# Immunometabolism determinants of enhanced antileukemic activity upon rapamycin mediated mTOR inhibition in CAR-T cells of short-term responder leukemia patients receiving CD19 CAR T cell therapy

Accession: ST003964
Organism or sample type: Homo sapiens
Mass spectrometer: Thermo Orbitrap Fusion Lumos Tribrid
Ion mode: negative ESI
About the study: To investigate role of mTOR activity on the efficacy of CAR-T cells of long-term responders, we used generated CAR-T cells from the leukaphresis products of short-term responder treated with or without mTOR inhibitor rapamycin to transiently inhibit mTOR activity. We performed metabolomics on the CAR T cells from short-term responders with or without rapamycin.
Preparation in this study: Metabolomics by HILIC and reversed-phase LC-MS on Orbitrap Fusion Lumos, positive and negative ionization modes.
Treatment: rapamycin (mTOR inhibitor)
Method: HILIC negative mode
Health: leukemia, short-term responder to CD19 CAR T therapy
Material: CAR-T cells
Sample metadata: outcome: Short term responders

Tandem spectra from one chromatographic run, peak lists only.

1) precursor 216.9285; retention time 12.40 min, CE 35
mz: 96.9693; 78.9588; 59.0136
Abundance: 10000; 8687; 2537

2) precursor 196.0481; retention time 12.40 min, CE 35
mz: 78.9588; 114.0244; 115.0306; 89.0211; 90.0244; 89.0514; 96.9693; 89.0182; 88.0148; 113.0181; 90.0577; 88.0481; 97.9736; 88.0452; 79.9631; 61.0565; 61.0595; 90.0275; 60.0531; 89.0545; 113.0215; 87.0418
Abundance: 10000; 8442; 6533; 6201; 5981; 4734; 3918; 3167; 3113; 2859; 2744; 2153; 1735; 1545; 1458; 1401; 1332; 1229; 1124; 1088; 1074; 956

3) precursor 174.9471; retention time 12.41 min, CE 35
mz: 78.9588; 68.9955
Abundance: 10000; 202

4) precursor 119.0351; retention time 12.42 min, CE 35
mz: 59.0136
Abundance: 10000

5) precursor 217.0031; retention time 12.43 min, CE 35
mz: 96.9693; 78.9588; 59.0136
Abundance: 10000; 8516; 2227

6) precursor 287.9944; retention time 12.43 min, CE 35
mz: 59.0135; 143.9515; 111.0085; 227.9730; 185.9613
Abundance: 10000; 367; 266; 237; 209

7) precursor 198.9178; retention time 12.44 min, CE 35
mz: 78.9587
Abundance: 10000

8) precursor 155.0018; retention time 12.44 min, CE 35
mz: 59.0136
Abundance: 10000

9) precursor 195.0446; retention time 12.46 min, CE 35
mz: 96.9694; 78.9588; 89.0211; 113.0211; 114.0274; 88.0481; 88.0149
Abundance: 10000; 9502; 460; 402; 265; 232; 222

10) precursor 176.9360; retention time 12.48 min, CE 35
mz: 78.9588; 158.9250
Abundance: 10000; 279

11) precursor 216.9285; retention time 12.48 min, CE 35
mz: 96.9693; 78.9588; 59.0136
Abundance: 10000; 8662; 2368

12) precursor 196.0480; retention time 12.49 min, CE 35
mz: 78.9588; 96.9693; 114.0243; 90.0244; 115.0306; 89.0211; 97.9735; 79.9630; 89.0513; 89.0181; 88.0147; 113.0180; 98.9735; 88.0481; 61.0565; 88.0452; 60.0531; 80.9629; 90.0576; 116.9281; 62.0628; 89.0543
Abundance: 10000; 3203; 2827; 2025; 1929; 1923; 1782; 1455; 1367; 1097; 804; 771; 769; 733; 566; 498; 497; 481; 480; 462; 424; 400

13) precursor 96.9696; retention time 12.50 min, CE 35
mz: 78.9588; 96.9694
Abundance: 10000; 659

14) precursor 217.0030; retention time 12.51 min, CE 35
mz: 96.9693; 78.9588; 59.0136
Abundance: 10000; 9229; 2524

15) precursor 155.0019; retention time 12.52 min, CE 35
mz: 59.0135
Abundance: 10000

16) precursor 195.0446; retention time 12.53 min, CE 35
mz: 176.9357; 195.0446; 113.0211; 114.0273; 158.9252; 112.0149; 132.0380
Abundance: 10000; 6353; 3730; 2607; 2018; 1482; 376

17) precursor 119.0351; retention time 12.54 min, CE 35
mz: 59.0136
Abundance: 10000

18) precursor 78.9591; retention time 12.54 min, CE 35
mz: 78.9588; 62.9639
Abundance: 10000; 445

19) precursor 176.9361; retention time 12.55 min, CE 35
mz: 78.9588; 158.9250
Abundance: 10000; 282

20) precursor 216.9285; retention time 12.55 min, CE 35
mz: 96.9693; 78.9588; 59.0135; 174.9920
Abundance: 10000; 8926; 2615; 221

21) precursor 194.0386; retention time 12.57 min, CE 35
mz: 96.9693; 78.9588; 113.0210; 88.0148; 112.0147; 89.0211; 87.0418; 88.0481
Abundance: 10000; 8887; 667; 542; 440; 387; 338; 255

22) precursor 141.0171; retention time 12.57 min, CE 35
mz: 59.0136
Abundance: 10000

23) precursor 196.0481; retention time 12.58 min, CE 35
mz: 78.9588; 114.0243; 89.0211; 115.0306; 90.0244; 89.0514; 96.9694; 113.0180; 97.9735; 88.0148; 88.0481; 89.0181; 90.0577; 79.9629; 60.0531; 61.0594; 88.0451; 113.0215; 62.0628; 89.0545; 80.9652; 112.0149
Abundance: 10000; 4614; 3962; 3625; 3577; 2739; 2529; 1949; 1924; 1611; 1530; 1398; 1148; 1089; 786; 759; 682; 678; 674; 619; 572; 572

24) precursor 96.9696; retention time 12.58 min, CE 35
mz: 78.9588; 96.9694
Abundance: 10000; 663

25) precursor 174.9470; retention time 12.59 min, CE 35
mz: 78.9588; 68.9955
Abundance: 10000; 390

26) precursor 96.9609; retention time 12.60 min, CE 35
mz: 78.9588
Abundance: 10000

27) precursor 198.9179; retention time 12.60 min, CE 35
mz: 78.9588
Abundance: 10000

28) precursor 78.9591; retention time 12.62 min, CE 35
mz: 78.9588; 62.9639
Abundance: 10000; 391

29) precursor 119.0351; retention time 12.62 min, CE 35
mz: 59.0135
Abundance: 10000

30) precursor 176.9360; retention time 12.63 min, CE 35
mz: 78.9588; 158.9250
Abundance: 10000; 254

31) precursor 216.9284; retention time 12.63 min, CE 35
mz: 96.9693; 78.9588; 59.0136; 174.9920
Abundance: 10000; 9009; 3171; 215

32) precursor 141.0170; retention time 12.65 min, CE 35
mz: 59.0136
Abundance: 10000

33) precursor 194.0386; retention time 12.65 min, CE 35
mz: 78.9588; 96.9693; 113.0210; 88.0148; 112.0148; 89.0211; 87.0418; 88.0480; 59.0468
Abundance: 10000; 9771; 923; 840; 645; 616; 538; 405; 210

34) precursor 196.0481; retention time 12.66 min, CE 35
mz: 78.9588; 114.0244; 115.0306; 89.0210; 89.0514; 90.0244; 96.9693; 89.0181; 88.0148; 113.0180; 88.0481; 97.9736; 80.9650; 90.0577; 88.0451; 79.9631; 60.0531; 91.0306; 61.0594; 113.0215; 90.0275; 89.0545
Abundance: 10000; 8916; 6450; 6382; 5176; 5166; 3684; 3423; 3145; 2812; 2542; 2272; 2126; 2012; 1632; 1409; 1373; 1281; 1262; 1140; 1048; 1015

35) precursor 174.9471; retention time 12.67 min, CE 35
mz: 78.9588; 68.9955
Abundance: 10000; 279

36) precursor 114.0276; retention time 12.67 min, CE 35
mz: 41.9982; 69.9988; 68.9954; 114.0273; 42.0092; 67.0188; 42.0426; 41.0363; 75.0570
Abundance: 10000; 6758; 6753; 6338; 4727; 3696; 2566; 1755; 1295

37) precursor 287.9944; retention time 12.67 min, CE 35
mz: 59.0136; 143.9518; 203.9725; 227.9728
Abundance: 10000; 364; 330; 216

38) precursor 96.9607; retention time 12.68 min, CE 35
mz: 78.9588
Abundance: 10000

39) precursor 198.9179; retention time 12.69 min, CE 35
mz: 78.9588
Abundance: 10000

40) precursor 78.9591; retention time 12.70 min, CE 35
mz: 78.9588; 62.9638
Abundance: 10000; 455

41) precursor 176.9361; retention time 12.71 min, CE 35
mz: 78.9588; 158.9250
Abundance: 10000; 306

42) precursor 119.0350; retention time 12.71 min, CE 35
mz: 59.0135
Abundance: 10000

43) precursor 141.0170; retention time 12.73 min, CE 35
mz: 59.0135
Abundance: 10000

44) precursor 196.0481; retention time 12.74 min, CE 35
mz: 114.0244; 89.0210; 90.0244; 115.0307; 78.9588; 89.0514; 113.0181; 88.0148; 96.9693; 88.0481; 89.0182; 61.0594; 90.0577; 88.0452; 97.9736; 61.0566; 80.9651; 112.0149; 89.0544; 62.0629; 91.0307; 79.9632
Abundance: 10000; 8979; 8618; 7305; 6924; 5840; 4231; 3345; 2751; 2710; 2432; 1971; 1941; 1866; 1527; 1511; 1495; 1263; 1221; 1140; 1122; 1085

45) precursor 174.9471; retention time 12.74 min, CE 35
mz: 78.9588; 68.9955
Abundance: 10000; 213

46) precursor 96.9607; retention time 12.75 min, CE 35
mz: 78.9588; 96.9599
Abundance: 10000; 244

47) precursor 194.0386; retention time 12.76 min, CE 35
mz: 78.9588; 96.9693; 113.0210; 88.0148; 112.0148; 89.0210; 87.0418; 88.0480; 60.0531; 114.0272; 87.0087; 111.0085; 86.0356
Abundance: 10000; 9663; 1801; 1593; 1433; 1205; 971; 872; 480; 405; 323; 225; 219

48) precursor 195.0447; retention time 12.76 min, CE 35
mz: 96.9693; 78.9588; 89.0210; 113.0210; 114.0273; 88.0481; 88.0148; 112.0148; 89.0543; 60.0531; 87.0418; 90.0273; 61.0594
Abundance: 10000; 9277; 3440; 2808; 2042; 1761; 1715; 1193; 812; 637; 592; 582; 529

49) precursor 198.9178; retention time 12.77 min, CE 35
mz: 78.9588; 59.0135
Abundance: 10000; 212

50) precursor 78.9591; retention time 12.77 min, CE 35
mz: 78.9588; 62.9638
Abundance: 10000; 443

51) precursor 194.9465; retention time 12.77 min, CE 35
mz: 96.9693; 78.9588; 89.0210; 113.0210; 114.0273; 88.0480; 88.0148; 112.0147; 89.0543; 60.0531; 87.0418; 90.0273; 61.0594; 42.0092; 59.0468; 68.0250
Abundance: 10000; 9307; 3762; 3171; 2202; 1969; 1801; 1283; 878; 751; 684; 674; 646; 215; 207; 206

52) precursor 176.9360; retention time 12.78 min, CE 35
mz: 78.9588; 158.9250
Abundance: 10000; 263

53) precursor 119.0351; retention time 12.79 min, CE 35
mz: 59.0135
Abundance: 10000

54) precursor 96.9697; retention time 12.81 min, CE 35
mz: 78.9588; 96.9693; 79.9570
Abundance: 10000; 653; 200

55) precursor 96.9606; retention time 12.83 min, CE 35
mz: 78.9587; 96.9598; 79.9570
Abundance: 10000; 701; 411

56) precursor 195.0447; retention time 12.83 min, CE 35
mz: 96.9693; 78.9588; 89.0210; 113.0210; 114.0273; 88.0481; 88.0148; 112.0148; 89.0543; 96.9599; 60.0531; 87.0418; 90.0273; 61.0594; 68.0250; 67.0187; 195.0444; 59.0468; 42.0092; 132.0379; 87.0085; 44.0249
Abundance: 10000; 9277; 5791; 4705; 3313; 2986; 2722; 1809; 1464; 1354; 1108; 994; 980; 884; 297; 284; 279; 279; 261; 251; 232; 227

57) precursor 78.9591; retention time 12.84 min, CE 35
mz: 78.9588; 62.9639
Abundance: 10000; 474

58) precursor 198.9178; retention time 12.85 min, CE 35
mz: 78.9588; 96.9694; 82.9607; 59.0136
Abundance: 10000; 555; 478; 279

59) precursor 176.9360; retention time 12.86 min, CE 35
mz: 78.9588; 158.9248
Abundance: 10000; 226

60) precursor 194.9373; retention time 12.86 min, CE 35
mz: 96.9598; 96.9692; 78.9587; 89.0210; 113.0210; 114.0272; 88.0480; 88.0147; 112.0147; 89.0543; 60.0531; 87.0418; 90.0273; 61.0594; 42.0092; 68.0249; 59.0468; 44.0249; 69.0312; 67.0187; 132.0378; 45.0311
Abundance: 10000; 8491; 7988; 7759; 6465; 4431; 4114; 3672; 2686; 1858; 1516; 1373; 1345; 1175; 417; 400; 373; 336; 303; 294; 293; 263

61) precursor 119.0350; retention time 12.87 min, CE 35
mz: 59.0136
Abundance: 10000

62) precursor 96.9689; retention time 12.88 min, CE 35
mz: 78.9588; 79.9571
Abundance: 10000; 5537

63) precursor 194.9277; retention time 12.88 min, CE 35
mz: 96.9599; 89.0211; 113.0210; 96.9692; 78.9588; 114.0273; 88.0481; 88.0148; 112.0148; 89.0544; 60.0531; 90.0273; 87.0418; 61.0594
Abundance: 10000; 2354; 2001; 1794; 1674; 1372; 1221; 1116; 817; 521; 478; 416; 389; 348
